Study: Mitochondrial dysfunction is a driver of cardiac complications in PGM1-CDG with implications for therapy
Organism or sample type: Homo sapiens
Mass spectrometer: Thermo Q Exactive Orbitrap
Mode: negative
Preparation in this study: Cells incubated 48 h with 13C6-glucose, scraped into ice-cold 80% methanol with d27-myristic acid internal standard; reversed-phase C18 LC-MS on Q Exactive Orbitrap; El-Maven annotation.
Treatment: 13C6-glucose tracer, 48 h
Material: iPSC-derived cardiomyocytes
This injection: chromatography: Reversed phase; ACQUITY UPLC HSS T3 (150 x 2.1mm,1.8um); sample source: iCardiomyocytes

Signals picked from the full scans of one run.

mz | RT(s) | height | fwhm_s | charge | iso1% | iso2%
249.978 | 124 | 2.3e6 | 74 | 1 | 6 | -
222.015 | 124 | 1.7e6 | 43 | - | - | -
281.030 | 124 | 1.5e6 | 31 | - | - | -
255.952 | 124 | 1.0e6 | 40 | - | - | -
316.971 | 124 | 1.0e6 | 42 | - | - | -
256.950 | 124 | 9.3e5 | 41 | - | - | -
168.067 | 124 | 8.8e5 | 87 | - | - | -
235.978 | 124 | 6.3e5 | 4 | - | - | -
119.035 | 129 | 3.4e6 | 11 | - | - | -
116.929 | 133 | 8.0e6 | 5 | - | - | -
119.035 | 134 | 3.4e6 | 7 | - | - | -
236.976 | 134 | 1.7e6 | 153 | - | - | -
325.003 | 134 | 5.2e5 | 30 | - | - | -
116.929 | 135 | 8.3e6 | 21 | - | - | -
148.044 | 135 | 5.1e6 | 36 | - | - | -
78.959 | 135 | 1.1e6 | 5 | - | - | -
207.967 | 135 | 6.8e5 | 71 | - | - | -
130.087 | 137 | 4.3e6 | 4 | - | - | -
141.017 | 139 | 1.1e7 | 16 | - | - | -
119.035 | 139 | 4.5e6 | 4 | - | - | -
130.087 | 140 | 9.1e6 | 4 | - | - | -
130.087 | 142 | 1.4e7 | 3 | - | - | -
119.035 | 143 | 3.3e6 | 3 | - | - | -
140.012 | 143 | 1.4e7 | 4 | - | - | -
140.012 | 147 | 1.3e7 | 4 | - | - | -
119.035 | 148 | 3.9e6 | 2 | - | - | -
235.978 | 152 | 6.6e5 | 4 | - | - | -
141.017 | 152 | 9.9e6 | 3 | - | - | -
140.012 | 153 | 1.1e7 | 4 | - | - | -
119.035 | 154 | 3.9e6 | 9 | - | - | -
119.035 | 158 | 3.6e6 | 2 | - | - | -
307.046 | 158 | 2.6e6 | 39 | - | - | -
116.929 | 159 | 8.1e6 | 7 | - | - | -
131.091 | 159 | 3.2e6 | 34 | 1 | 3 | -
212.090 | 160 | 2.1e6 | 36 | 1 | 9 | -
308.044 | 160 | 5.3e5 | 33 | - | - | -
119.035 | 161 | 4.0e6 | 4 | - | - | -
180.067 | 161 | 6.2e6 | 44 | - | - | -
306.049 | 161 | 1.3e6 | 37 | - | - | -
378.120 | 162 | 5.3e5 | 24 | - | - | -
